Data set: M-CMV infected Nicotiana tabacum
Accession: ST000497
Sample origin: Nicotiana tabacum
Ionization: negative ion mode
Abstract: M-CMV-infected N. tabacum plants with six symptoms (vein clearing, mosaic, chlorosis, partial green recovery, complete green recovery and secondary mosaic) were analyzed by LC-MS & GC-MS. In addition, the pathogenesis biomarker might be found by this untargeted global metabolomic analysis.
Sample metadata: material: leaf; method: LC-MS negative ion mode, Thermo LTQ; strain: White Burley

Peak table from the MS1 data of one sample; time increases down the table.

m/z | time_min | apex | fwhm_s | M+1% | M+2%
370.7 | 4.93 | 1.7e3 | 8 | - | -
330.8 | 4.93 | 1.5e3 | 7 | - | -
266.2 | 4.93 | 1.1e3 | 7 | - | -
525.4 | 4.93 | 1.1e3 | 5 | - | -
791.6 | 4.93 | 8.7e2 | 6 | - | -
471.2 | 4.93 | 8.2e2 | 4 | - | -
792.5 | 4.93 | 7.3e2 | 4 | - | -
801.4 | 4.94 | 3.3e3 | 2 | 41 | -
321.2 | 4.94 | 2.7e3 | 2 | - | -
307.4 | 4.94 | 2.4e3 | 2 | - | -
520.4 | 4.94 | 1.4e3 | 6 | - | -
268.2 | 4.94 | 1.1e3 | 5 | - | -
660.8 | 4.94 | 9.1e2 | 3 | - | -
497.0 | 4.94 | 8.8e2 | 5 | - | -
367.1 | 4.94 | 8.5e2 | 5 | - | -
259.0 | 4.94 | 7.2e2 | 4 | - | -
351.1 | 4.95 | 1.8e3 | 2 | - | -
419.0 | 4.95 | 1.0e3 | 5 | - | -
943.9 | 4.95 | 1.0e3 | 3 | - | -
687.5 | 4.95 | 9.7e2 | 14 | - | -
714.7 | 4.95 | 8.7e2 | 3 | - | -
592.4 | 4.95 | 8.6e2 | 6 | - | -
833.8 | 4.95 | 8.0e2 | 2 | - | -
407.2 | 4.95 | 7.7e2 | 4 | - | -
541.3 | 4.95 | 7.4e2 | 4 | - | -
612.8 | 4.95 | 7.3e2 | 5 | - | -
834.8 | 4.95 | 7.1e2 | 4 | - | -
583.4 | 4.95 | 6.9e2 | 4 | - | -
715.1 | 4.96 | 3.4e3 | 3 | - | -
263.2 | 4.96 | 3.2e3 | 2 | - | -
668.6 | 4.96 | 3.2e3 | 2 | - | -
356.6 | 4.96 | 2.2e3 | 15 | - | -
344.7 | 4.96 | 2.2e3 | 2 | - | -
411.3 | 4.96 | 1.8e3 | 2 | 30 | -
518.6 | 4.96 | 1.3e3 | 3 | - | -
544.7 | 4.96 | 1.1e3 | 5 | - | -
775.7 | 4.96 | 1.0e3 | 3 | 80 | -
625.2 | 4.96 | 9.8e2 | 5 | - | -
821.2 | 4.96 | 9.7e2 | 1 | - | -
623.2 | 4.96 | 8.4e2 | 9 | - | -
562.9 | 4.96 | 7.6e2 | 7 | - | -
662.8 | 4.96 | 7.4e2 | 6 | - | -
722.5 | 4.96 | 7.1e2 | 4 | - | -
519.3 | 4.97 | 2.4e3 | 4 | - | -
238.5 | 4.97 | 2.0e3 | 7 | - | -
461.4 | 4.97 | 1.8e3 | 3 | - | -
715.6 | 4.97 | 1.5e3 | 2 | - | -
462.5 | 4.97 | 1.2e3 | 3 | - | -
608.6 | 4.97 | 1.0e3 | 6 | - | -
828.8 | 4.97 | 9.4e2 | 5 | 64 | -
587.5 | 4.97 | 8.9e2 | 6 | - | -
623.5 | 4.97 | 8.8e2 | 6 | - | -
648.7 | 4.97 | 8.5e2 | 10 | - | -
568.2 | 4.97 | 8.0e2 | 4 | - | -
754.3 | 4.97 | 7.7e2 | 12 | - | -
517.7 | 4.97 | 7.2e2 | 8 | - | -
388.5 | 4.97 | 7.2e2 | 6 | - | -
579.1 | 4.97 | 7.0e2 | 5 | - | -
655.3 | 4.97 | 6.9e2 | 13 | - | -
265.2 | 4.97 | 4.6e3 | 2 | - | -
508.5 | 4.97 | 1.5e3 | 2 | - | -
591.2 | 4.97 | 1.1e3 | 5 | - | -
387.3 | 4.97 | 1.0e3 | 5 | - | -
515.2 | 4.97 | 7.6e2 | 9 | - | -
513.4 | 4.97 | 7.2e2 | 17 | - | -
813.6 | 4.97 | 7.0e2 | 9 | - | -
873.6 | 4.97 | 6.9e2 | 6 | - | -
280.6 | 4.98 | 1.5e3 | 5 | - | -
952.6 | 4.98 | 1.4e3 | 2 | - | -
208.1 | 4.98 | 8.9e2 | 12 | - | -
617.2 | 4.98 | 7.0e2 | 3 | - | -
373.1 | 4.99 | 1.7e3 | 11 | - | -
392.7 | 4.99 | 1.2e3 | 5 | - | -
557.5 | 4.99 | 9.4e2 | 8 | - | -
685.3 | 4.99 | 9.0e2 | 10 | - | -
381.3 | 5.00 | 3.1e3 | 1 | - | -
307.3 | 5.00 | 2.9e3 | 2 | - | -
160.3 | 5.00 | 2.0e3 | 4 | - | -
236.2 | 5.00 | 1.8e3 | 2 | - | -
595.5 | 5.00 | 1.8e3 | 2 | 40 | -
917.2 | 5.00 | 1.4e3 | 3 | - | -
493.4 | 5.00 | 1.4e3 | 5 | - | -
874.6 | 5.00 | 1.3e3 | 6 | - | -
695.3 | 5.00 | 1.3e3 | 3 | - | -
791.0 | 5.00 | 1.0e3 | 5 | - | -
224.2 | 5.00 | 9.8e2 | 9 | - | -
618.7 | 5.00 | 7.9e2 | 2 | - | -
686.6 | 5.00 | 7.0e2 | 6 | - | -
228.9 | 5.00 | 5.8e3 | 38 | - | -
106.2 | 5.00 | 4.3e3 | 10 | - | -
323.3 | 5.00 | 3.9e3 | 2 | 30 | -
400.7 | 5.00 | 1.5e3 | 6 | - | -
633.0 | 5.00 | 1.5e3 | 3 | - | -
335.4 | 5.00 | 1.1e3 | 3 | - | -
358.4 | 5.00 | 8.7e2 | 8 | - | -
652.9 | 5.00 | 7.9e2 | 3 | - | -
742.6 | 5.00 | 7.6e2 | 6 | - | -
735.1 | 5.00 | 7.2e2 | 3 | - | -
613.4 | 5.01 | 1.6e3 | 4 | - | -
353.0 | 5.01 | 1.5e3 | 5 | - | -
588.3 | 5.01 | 1.5e3 | 6 | - | -
475.0 | 5.01 | 1.3e3 | 2 | - | -
581.4 | 5.01 | 7.6e2 | 8 | - | -
357.1 | 5.02 | 2.0e3 | 4 | - | -
228.3 | 5.02 | 1.7e3 | 16 | - | -
527.4 | 5.02 | 1.6e3 | 4 | - | -
693.3 | 5.02 | 1.1e3 | 3 | - | -
701.1 | 5.02 | 1.1e3 | 7 | - | -
711.1 | 5.02 | 8.0e2 | 4 | - | -
763.3 | 5.02 | 6.9e2 | 3 | - | -
420.6 | 5.03 | 1.4e3 | 3 | - | -
710.3 | 5.03 | 1.1e3 | 5 | - | -
252.3 | 5.03 | 9.0e2 | 6 | - | -
326.5 | 5.03 | 8.2e2 | 11 | - | -
553.5 | 5.03 | 7.7e2 | 4 | - | -
546.4 | 5.03 | 7.2e2 | 15 | - | -
221.1 | 5.04 | 5.2e3 | 2 | - | -
442.8 | 5.04 | 3.1e3 | 3 | - | -
235.1 | 5.04 | 2.2e3 | 2 | - | -
649.5 | 5.04 | 1.7e3 | 7 | - | -
459.4 | 5.04 | 1.4e3 | 6 | - | -
405.4 | 5.04 | 1.2e3 | 4 | - | -
412.3 | 5.04 | 9.2e2 | 4 | - | -
771.8 | 5.04 | 8.3e2 | 5 | - | -
376.2 | 5.04 | 7.9e2 | 4 | - | -
447.3 | 5.04 | 7.1e2 | 3 | - | -
641.5 | 5.04 | 6.9e2 | 4 | - | -
707.3 | 5.04 | 3.7e3 | 2 | 36 | -
449.3 | 5.04 | 2.8e3 | 3 | - | -
239.1 | 5.04 | 2.4e3 | 4 | - | -
379.2 | 5.04 | 2.1e3 | 5 | - | -
393.2 | 5.04 | 1.6e3 | 10 | - | -
416.4 | 5.04 | 1.3e3 | 2 | - | -
431.2 | 5.04 | 1.1e3 | 7 | - | -
394.3 | 5.04 | 1.1e3 | 5 | - | -
583.5 | 5.04 | 1.0e3 | 5 | - | -
469.4 | 5.04 | 1.0e3 | 6 | - | -
592.6 | 5.04 | 9.1e2 | 3 | - | -
240.1 | 5.04 | 8.7e2 | 5 | - | -
407.3 | 5.04 | 8.7e2 | 4 | - | -
491.3 | 5.04 | 8.4e2 | 8 | - | -
460.3 | 5.04 | 7.6e2 | 6 | - | -
996.2 | 5.04 | 7.3e2 | 4 | - | -
697.0 | 5.05 | 4.1e3 | 2 | - | -
413.1 | 5.05 | 3.7e3 | 3 | - | -
451.3 | 5.05 | 2.8e3 | 2 | - | -
629.5 | 5.05 | 2.2e3 | 3 | - | -
368.3 | 5.05 | 1.0e3 | 2 | - | -
522.7 | 5.05 | 9.2e2 | 8 | - | -
565.3 | 5.05 | 7.7e2 | 7 | - | -
674.6 | 5.05 | 7.4e2 | 4 | - | -
603.4 | 5.05 | 7.1e2 | 9 | - | -
305.2 | 5.06 | 3.7e3 | 2 | 32 | -
893.9 | 5.06 | 9.1e2 | 11 | - | -
573.3 | 5.06 | 8.9e2 | 8 | - | -
797.7 | 5.06 | 8.8e2 | 5 | - | -
550.5 | 5.06 | 7.6e2 | 6 | - | -
602.4 | 5.06 | 7.0e2 | 3 | - | -
857.3 | 5.06 | 6.9e2 | 3 | - | -
377.2 | 5.07 | 2.8e3 | 2 | - | -
569.1 | 5.07 | 2.5e3 | 2 | - | -
651.6 | 5.07 | 2.4e3 | 3 | 39 | -
264.5 | 5.07 | 2.0e3 | 4 | - | -
287.2 | 5.07 | 1.9e3 | 2 | - | -
663.4 | 5.07 | 1.5e3 | 5 | - | -
628.9 | 5.07 | 1.1e3 | 5 | - | -
650.7 | 5.07 | 1.1e3 | 10 | - | -
266.4 | 5.07 | 1.1e3 | 13 | - | -
673.4 | 5.07 | 9.6e2 | 3 | - | -
525.4 | 5.07 | 9.6e2 | 2 | - | -
607.3 | 5.07 | 9.4e2 | 4 | - | -
419.3 | 5.07 | 8.6e2 | 3 | - | -
818.8 | 5.07 | 8.6e2 | 2 | - | -
549.3 | 5.07 | 8.3e2 | 4 | - | -
708.6 | 5.07 | 8.0e2 | 4 | - | -
350.6 | 5.07 | 7.9e2 | 7 | - | -
941.5 | 5.07 | 7.7e2 | 4 | - | -
612.5 | 5.07 | 7.5e2 | 3 | - | -
697.7 | 5.07 | 7.5e2 | 3 | - | -
883.2 | 5.07 | 7.2e2 | 6 | - | -
519.0 | 5.07 | 7.0e2 | 4 | - | -
280.3 | 5.08 | 3.3e3 | 3 | - | -
481.3 | 5.08 | 2.2e3 | 3 | - | -
627.5 | 5.08 | 1.2e3 | 13 | - | -
272.4 | 5.08 | 1.1e3 | 6 | - | -
632.7 | 5.08 | 9.0e2 | 2 | - | -
575.3 | 5.08 | 7.0e2 | 7 | - | -
482.4 | 5.08 | 3.4e3 | 4 | - | -
611.3 | 5.08 | 1.1e3 | 5 | - | -
672.5 | 5.08 | 1.1e3 | 3 | - | -
340.3 | 5.08 | 1.1e3 | 10 | - | -
778.6 | 5.08 | 8.3e2 | 5 | - | -
406.4 | 5.08 | 8.1e2 | 5 | - | -
876.7 | 5.08 | 7.7e2 | 4 | - | -
513.3 | 5.08 | 7.5e2 | 6 | - | -
541.5 | 5.08 | 7.3e2 | 4 | - | -
968.4 | 5.08 | 7.3e2 | 5 | - | -
593.1 | 5.09 | 2.9e3 | 3 | - | -
755.5 | 5.09 | 9.9e2 | 5 | - | -
566.6 | 5.09 | 9.1e2 | 2 | - | -
